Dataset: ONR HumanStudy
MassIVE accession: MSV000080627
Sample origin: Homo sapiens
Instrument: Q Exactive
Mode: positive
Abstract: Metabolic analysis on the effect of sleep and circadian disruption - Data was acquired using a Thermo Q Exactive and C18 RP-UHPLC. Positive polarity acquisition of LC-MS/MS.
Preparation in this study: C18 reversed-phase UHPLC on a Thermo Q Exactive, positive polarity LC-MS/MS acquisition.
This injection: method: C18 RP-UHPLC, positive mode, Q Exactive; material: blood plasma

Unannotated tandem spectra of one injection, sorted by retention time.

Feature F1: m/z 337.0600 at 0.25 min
80.948:40 82.945:32 90.976:11 96.922:100 98.919:6 104.107:7 132.003:9 138.053:4 140.068:7 160.034:4 162.050:6 164.930:9 175.045:5 176.066:7 203.076:9 204.024:17 217.055:4 221.018:9 247.066:4 279.055:10 280.091:11 337.061:66

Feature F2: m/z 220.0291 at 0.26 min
80.948:6 82.945:43 90.976:72 104.107:100 159.050:8 160.034:10 162.050:53 164.029:8 177.061:11 203.054:11

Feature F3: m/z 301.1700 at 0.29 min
80.948:78 82.946:14 96.922:79 98.919:40 102.091:39 112.896:90 114.893:45 118.088:18 125.021:16 136.048:12 140.068:89 143.031:83 182.079:100 184.097:30 186.915:21 201.061:12 202.069:13 204.099:13 222.110:19 244.870:12 266.099:24 284.109:22

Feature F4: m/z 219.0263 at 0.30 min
80.948:15 82.945:100 85.028:17 90.977:40 97.028:5 144.104:7 159.052:6 160.034:7 162.050:59 172.952:11 177.061:11 190.963:4 202.074:5 203.054:10 219.027:7

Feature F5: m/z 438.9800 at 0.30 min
80.948:6 154.969:4 199.990:4 381.023:14 403.007:100 404.010:11

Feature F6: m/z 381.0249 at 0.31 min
62.982:9 80.948:21 82.945:14 96.922:6 135.003:11 162.050:19 164.930:19 191.040:6 199.991:50 203.053:100 207.014:6 255.032:19 269.048:5 323.019:14 324.102:6 337.035:10 353.030:4 381.025:89

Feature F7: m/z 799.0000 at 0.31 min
80.948:4 96.922:15 104.108:8 112.896:59 114.893:26 203.056:10 315.079:100 316.088:11 331.056:4 403.013:9

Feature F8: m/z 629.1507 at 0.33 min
204.024:6 315.078:13 337.061:100 338.064:13

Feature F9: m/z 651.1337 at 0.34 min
269.048:8 315.079:100 316.082:13 359.043:61 360.046:7

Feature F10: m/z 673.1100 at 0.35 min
199.991:12 204.024:8 315.079:57 316.083:9 337.061:100 338.065:12 359.042:4 381.025:76 382.027:7 673.117:5

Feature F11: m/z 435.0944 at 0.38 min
176.066:45 199.079:9 204.027:6 206.072:5 225.055:22 230.074:7 243.065:24 248.081:31 260.081:9 261.080:6 269.049:11 287.054:46 288.061:5 305.065:18 315.078:22 316.136:15 331.044:100 332.048:17 337.061:80 338.066:14 338.124:12 397.005:9

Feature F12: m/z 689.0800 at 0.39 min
114.893:6 257.073:6 315.078:100 316.086:10 316.138:5 337.066:8 353.036:67 354.043:6 396.997:54

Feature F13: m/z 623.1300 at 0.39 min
199.078:6 225.054:13 243.069:18 257.078:4 261.077:4 269.044:11 287.054:37 305.064:13 315.084:7 331.007:5 331.044:100 332.047:12 349.062:5

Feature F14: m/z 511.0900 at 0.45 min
112.099:56 114.936:5 120.081:76 121.085:8 127.088:4 162.009:6 166.086:66 167.091:5 172.029:17 174.011:5 186.047:4 210.050:24 230.001:10 258.032:5 287.059:13 302.018:100 303.026:13 331.044:26 346.009:80 347.015:15

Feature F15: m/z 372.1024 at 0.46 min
210.050:100 211.053:11 282.070:13 372.104:10

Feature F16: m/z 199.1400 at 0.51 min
74.097:7 100.076:100 101.079:6 128.951:11 136.073:4 142.103:8 146.961:8 158.961:5 176.982:6 182.134:17

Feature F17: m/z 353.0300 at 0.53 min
81.964:3 96.958:5 113.860:2 134.999:10 160.991:3 186.008:3 197.079:5 215.088:5 221.056:5 228.093:3 228.233:3 242.103:4 251.008:19 265.050:11 267.049:18 270.327:3 293.029:4 309.042:16 311.039:16 316.377:3 337.018:3 353.031:100

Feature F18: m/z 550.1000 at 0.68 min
112.101:4 146.060:15 188.071:100 189.074:14 205.097:30 302.019:9 346.008:8 347.021:5

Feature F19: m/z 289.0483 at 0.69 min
56.965:4 84.960:6 192.033:13 206.050:4 215.052:6 217.064:20 235.075:13 243.047:9 261.027:5 261.054:100 262.058:15 267.888:6 279.064:40 280.072:6

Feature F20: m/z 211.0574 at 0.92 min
55.055:5 56.965:6 57.071:4 74.006:4 83.022:10 84.960:9 88.076:10 93.071:5 102.972:5 151.040:11 152.135:5 187.966:6 193.932:6 211.058:100

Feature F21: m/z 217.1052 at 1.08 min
72.082:7 154.943:6 155.072:6 172.953:30 176.935:6 190.966:10 193.950:8 194.944:100 195.943:13 200.128:42 212.957:6 217.105:25

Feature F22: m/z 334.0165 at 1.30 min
54.040:4 54.043:5 62.908:5 161.007:5 175.067:6 178.019:13 180.035:11 180.073:6 196.030:12 198.046:11 206.014:11 222.109:6 222.881:6 224.023:89 232.011:9 242.036:21 255.754:6 287.984:100 288.990:8 305.999:23

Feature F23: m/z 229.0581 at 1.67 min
56.966:5 84.960:13 128.952:24 146.963:29 163.941:10 181.097:67 181.952:13 182.101:9 187.961:7 198.048:7 211.130:53 212.130:10 229.058:100

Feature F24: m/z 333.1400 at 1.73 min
86.097:5 127.834:4 130.066:17 146.060:32 157.078:18 158.061:6 160.077:22 175.089:9 188.071:100 189.076:9 287.139:7 315.136:9

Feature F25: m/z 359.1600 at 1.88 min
102.092:5 146.118:16 225.105:4 264.104:7 266.117:13 267.113:16 268.099:4 282.112:100 283.115:18 285.123:23 296.132:8 310.112:11 323.058:4 324.126:8

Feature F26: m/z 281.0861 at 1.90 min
92.049:25 93.053:9 108.044:39 109.048:15 122.071:7 124.087:86 125.091:34 156.011:29 157.015:28 158.007:44 204.044:60 205.047:66 206.039:100 207.043:9 213.113:8 214.117:9 281.086:86

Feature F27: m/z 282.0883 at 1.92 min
92.049:12 108.044:32 109.048:7 122.071:5 124.087:65 125.091:17 157.015:6 158.007:45 159.010:9 204.043:7 205.047:14 206.039:100 207.043:22 213.114:8 282.089:46

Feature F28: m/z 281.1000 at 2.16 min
60.081:100 180.021:73 181.024:8 182.018:17 222.031:88 223.035:13 224.028:22

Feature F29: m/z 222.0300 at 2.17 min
90.977:5 113.964:9 131.975:4 141.960:10 155.975:33 156.985:16 159.971:12 174.985:4 176.980:92 177.959:15 180.021:53 181.026:5 181.988:5 182.021:13 194.994:15 199.997:100 200.973:24 205.124:4

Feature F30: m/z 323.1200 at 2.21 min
50.968:3 67.055:4 91.925:6 92.919:4 136.077:5 323.121:100

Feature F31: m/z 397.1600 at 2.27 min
91.927:1 361.182:5 362.192:1 397.160:100

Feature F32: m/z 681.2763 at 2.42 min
102.056:10 152.070:100 153.075:5 224.107:26 266.121:15 267.117:29 284.132:15 285.123:72 286.132:17 299.141:5 301.158:14 411.154:16 429.166:74 430.168:17

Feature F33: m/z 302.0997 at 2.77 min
102.092:5 130.051:11 162.057:5 194.944:14 200.093:6 212.953:6 214.088:6 227.121:4 228.105:15 229.108:4 237.911:8 241.044:7 241.099:10 255.112:73 256.100:100 256.126:21 257.103:21 257.123:6 257.127:5 283.111:11 284.095:15 302.101:65

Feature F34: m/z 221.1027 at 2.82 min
90.977:41 174.985:34 175.029:7 176.981:83 194.993:15 198.003:12 199.997:100

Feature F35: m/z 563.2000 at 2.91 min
87.045:5 89.060:9 133.087:7 209.191:4 563.199:100

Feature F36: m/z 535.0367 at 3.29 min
89.060:8 133.088:4 142.070:7 144.085:12 188.074:100 189.080:7 293.962:9 301.985:28 302.987:89 303.995:8 319.995:4 347.974:13 348.977:42 349.982:5 535.037:28

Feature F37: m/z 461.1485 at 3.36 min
131.003:6 149.014:5 341.106:37 342.113:5 415.143:100 416.147:31

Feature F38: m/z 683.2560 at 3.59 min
148.078:30 162.091:27 172.075:28 188.071:33 190.086:73 191.085:22 205.100:22 215.085:21 216.105:16 229.100:20 231.113:29 233.095:21 271.106:30 315.101:100 315.137:29 317.113:46 333.144:75 334.153:20 443.151:18 461.155:40 511.197:33 529.218:23

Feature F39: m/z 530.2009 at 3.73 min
154.932:10 172.943:39 190.953:32 195.959:28 213.969:23 327.163:7 345.174:8 363.184:6 407.119:15 425.130:33 426.133:8 443.141:100 444.144:27 445.143:7 466.158:4 484.169:5

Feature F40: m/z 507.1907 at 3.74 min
115.965:24 121.103:34 130.881:6 154.934:9 155.830:7 172.943:55 190.953:52 195.962:32 199.114:11 213.972:39 214.967:14 231.982:9 253.201:7 255.176:9 270.198:100 327.130:12 345.139:10 407.124:8 425.136:28 443.142:100 444.149:11

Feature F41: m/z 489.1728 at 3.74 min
54.034:4 154.934:6 172.945:23 176.934:5 190.956:26 195.961:7 265.069:5 327.167:9 345.179:8 363.190:11 407.125:15 425.131:41 426.137:7 443.141:100 444.152:29 445.146:8 466.166:8

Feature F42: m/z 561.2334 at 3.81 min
253.101:11 299.101:100 300.110:20 313.123:19 331.133:15 529.206:18 530.222:5

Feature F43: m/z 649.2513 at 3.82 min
118.078:4 188.073:5 255.116:5 262.255:6 264.271:17 269.093:5 299.138:100 300.147:20 302.127:5 315.099:6 427.156:7 514.702:5

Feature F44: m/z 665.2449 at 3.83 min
101.023:18 162.055:14 172.078:18 187.087:20 188.071:90 189.074:11 205.097:26 215.082:13 229.097:14 232.087:14 233.092:52 269.096:18 291.101:12 315.101:100 315.138:93 316.105:22 316.142:21 333.107:29 341.118:10 443.145:27 511.198:25 529.207:14

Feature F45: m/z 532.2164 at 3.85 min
154.932:24 172.943:100 190.953:78 195.959:85 213.969:72 218.977:4 409.144:8 427.146:35 445.156:73 446.160:19 468.179:8 486.184:19

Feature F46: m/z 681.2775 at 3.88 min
84.081:6 120.081:5 152.073:23 299.106:8 299.137:100 300.143:33 301.156:6 315.136:5 411.162:5 429.165:32 430.170:6

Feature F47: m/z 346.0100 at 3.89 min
70.066:17 99.092:5 107.087:6 112.099:100 114.936:5 120.967:15 123.118:5 132.021:5 143.979:5 162.010:7 171.995:5 174.010:6 186.046:9 217.029:24 230.001:10 243.008:6 258.032:6 302.018:49

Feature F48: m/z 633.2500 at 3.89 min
84.081:5 120.082:4 148.077:5 190.089:4 299.105:6 299.138:100 300.141:26 317.118:5 427.159:6 429.167:15

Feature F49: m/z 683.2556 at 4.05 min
162.057:13 172.076:29 188.070:26 190.086:18 199.089:16 215.081:18 229.100:17 230.106:12 231.116:21 233.095:12 271.108:18 287.106:13 299.105:13 300.147:16 315.101:100 315.137:29 316.105:17 317.111:28 333.144:37 511.195:35 512.209:16 529.206:19

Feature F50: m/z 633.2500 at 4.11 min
86.097:6 89.060:4 255.112:25 256.119:6 271.148:5 283.111:15 299.137:100 300.141:26 301.116:26 302.122:5 315.136:7 317.117:6 427.156:7 454.164:5

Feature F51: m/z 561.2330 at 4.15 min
253.101:14 299.102:100 300.106:22 313.122:10 331.133:6 471.206:7 529.209:28 530.221:10 531.234:12

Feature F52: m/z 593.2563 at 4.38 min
124.077:6 180.102:100 229.967:5 303.169:29 454.263:17 455.266:6 472.274:26 473.277:10 552.230:14

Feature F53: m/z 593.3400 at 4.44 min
124.076:7 180.102:100 181.108:5 184.076:12 303.169:35 472.282:4

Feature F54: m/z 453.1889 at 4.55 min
81.070:7 184.075:4 413.271:11 423.894:4 453.188:100

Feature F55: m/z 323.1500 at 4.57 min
55.055:6 71.086:5 81.071:6 95.086:8 97.102:6 107.087:7 220.939:6 251.128:12 276.165:5 323.151:100

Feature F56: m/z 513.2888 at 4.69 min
51.931:4 111.882:5 134.840:5 161.133:6 225.047:5 255.210:100 256.216:19 276.211:6 397.316:24 398.320:8

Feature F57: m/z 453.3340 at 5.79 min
95.086:7 187.036:100 188.041:8 417.380:6 453.333:30

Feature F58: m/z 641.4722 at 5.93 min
359.216:4 361.232:100 362.235:21 641.472:20

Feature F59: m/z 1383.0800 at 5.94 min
86.096:19 146.982:28 184.073:100 185.077:5

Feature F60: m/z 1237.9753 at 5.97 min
339.251:5 361.191:4 361.232:100 362.235:19 619.491:8 641.471:36 642.475:16
